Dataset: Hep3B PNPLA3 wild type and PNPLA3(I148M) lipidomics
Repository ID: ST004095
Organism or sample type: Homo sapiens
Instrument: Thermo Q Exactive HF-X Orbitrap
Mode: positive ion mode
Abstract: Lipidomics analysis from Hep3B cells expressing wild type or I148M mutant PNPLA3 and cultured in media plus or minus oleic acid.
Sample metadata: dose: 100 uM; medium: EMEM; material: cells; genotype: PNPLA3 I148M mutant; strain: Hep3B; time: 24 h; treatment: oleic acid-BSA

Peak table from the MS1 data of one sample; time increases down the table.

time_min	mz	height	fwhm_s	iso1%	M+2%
18.52	905.7584	7.8e5	4	63	-
18.52	623.5030	5.1e5	5	-	-
18.54	940.7961	7.3e6	5	65	-
18.54	992.7692	2.7e6	5	88	-
18.54	945.7523	2.1e6	5	59	-
18.54	804.6820	1.5e6	23	-	-
18.55	383.3304	5.5e6	5	27	-
18.55	1352.3721	8.4e5	5	86	50
18.55	741.6167	5.7e5	4	-	-
18.57	367.3356	2.2e6	5	26	-
18.57	1428.9901	1.8e6	9	82	44
18.58	923.7664	6.3e6	5	59	21
18.58	897.7501	3.8e6	16	45	14
18.58	945.8224	3.1e6	6	-	-
18.58	883.7752	2.4e6	4	60	23
18.58	866.7767	2.2e6	17	52	11
18.58	601.5185	1.8e6	6	51	-
18.58	939.7394	1.3e6	5	-	-
18.58	658.6467	1.1e6	4	58	-
18.58	913.7229	7.6e5	7	79	30
18.58	680.7024	6.4e5	4	50	-
18.59	857.7595	1.0e6	6	59	-
18.59	1018.7844	7.7e5	4	82	41
18.61	862.7483	3.5e6	5	53	-
18.61	836.7326	1.6e6	5	64	-
18.62	796.6503	1.3e6	14	27	-
18.62	811.6209	6.9e5	17	68	-
18.62	384.3246	6.4e5	9	-	-
18.64	872.7136	1.4e6	15	57	-
18.64	802.6942	6.4e5	18	64	-
18.65	678.6753	4.1e6	5	48	10
18.65	921.6937	2.8e6	4	57	-
18.65	660.6648	2.7e6	5	48	17
18.65	700.6579	1.3e6	4	-	-
18.65	937.6678	9.2e5	5	75	27
18.65	846.6967	5.2e5	4	-	-
18.67	1390.9745	2.6e6	12	83	36
18.67	890.7241	1.9e6	6	60	-
18.67	1455.0049	1.7e6	10	90	42
18.67	1517.0202	8.1e5	12	76	-
18.68	998.7820	6.3e5	6	84	51
18.70	864.7640	5.9e6	16	61	-
18.70	947.7097	3.2e6	7	64	27
18.70	963.6834	1.4e6	6	53	-
18.70	911.7088	9.2e5	19	-	-
18.71	962.7793	8.8e5	5	67	-
18.71	737.5831	7.5e5	4	-	-
18.71	995.8422	6.1e5	9	39	-
18.73	916.7951	6.0e6	13	92	-
18.73	369.3512	3.7e6	7	29	-
18.73	795.6464	2.2e6	14	-	-
18.73	966.8110	1.9e6	11	-	-
18.73	752.6755	1.8e6	9	52	-
18.73	1421.9422	1.2e6	8	86	-
18.74	845.6624	4.9e6	4	60	-
18.74	967.8170	2.5e6	20	-	-
18.74	887.6517	2.3e6	8	-	-
18.74	1399.9635	2.0e6	9	93	53
18.74	861.6368	1.8e6	4	57	-
18.74	880.7158	1.7e6	22	-	-
18.74	974.7291	1.3e6	5	-	-
18.74	730.6136	7.6e5	5	73	-
18.74	726.6599	5.2e5	6	-	-
18.76	871.6778	6.8e6	8	55	14
18.76	980.7692	9.9e5	6	78	-
18.76	783.6459	5.3e5	16	-	-
18.76	495.4405	5.2e5	4	-	-
18.77	954.7519	1.5e6	4	66	-
18.77	214.4820	5.8e5	12	-	-
18.79	942.8101	3.8e6	6	76	33
18.79	888.6551	1.4e6	8	58	-
18.79	904.7380	1.0e6	10	61	-
18.79	521.4560	8.8e5	8	49	-
18.79	576.5061	7.5e5	10	-	-
18.79	709.6208	5.2e5	7	-	-
18.80	778.6911	3.1e6	19	59	19
18.80	573.4873	1.1e6	13	-	-
18.80	1519.0352	6.7e5	20	-	-
18.80	768.7064	6.2e5	8	-	-
18.82	1493.0210	5.7e6	10	89	-
18.82	367.3355	1.3e6	5	-	-
18.82	881.7189	1.2e6	21	-	-
18.82	802.7635	8.4e5	6	46	-
18.82	904.7955	7.8e5	8	82	-
18.82	368.3387	6.1e5	4	-	-
18.82	776.7488	5.3e5	9	58	-
18.83	1425.9781	4.1e6	10	93	40
18.83	954.7896	2.8e6	7	73	-
18.83	1447.9565	2.1e6	10	86	-
18.83	948.7659	1.8e6	12	72	-
18.83	790.7600	1.1e6	4	48	-
18.83	959.7444	7.9e5	5	58	-
18.83	787.6688	6.8e5	7	-	-
18.83	883.7357	6.4e5	17	72	-
18.83	621.4871	5.6e5	11	-	-
18.84	913.6675	4.4e6	10	63	23
18.84	866.7763	1.7e6	6	58	20
18.84	928.7715	1.5e6	5	46	-
18.84	930.7538	1.2e6	11	-	-
18.84	964.9088	1.2e6	99	-	-
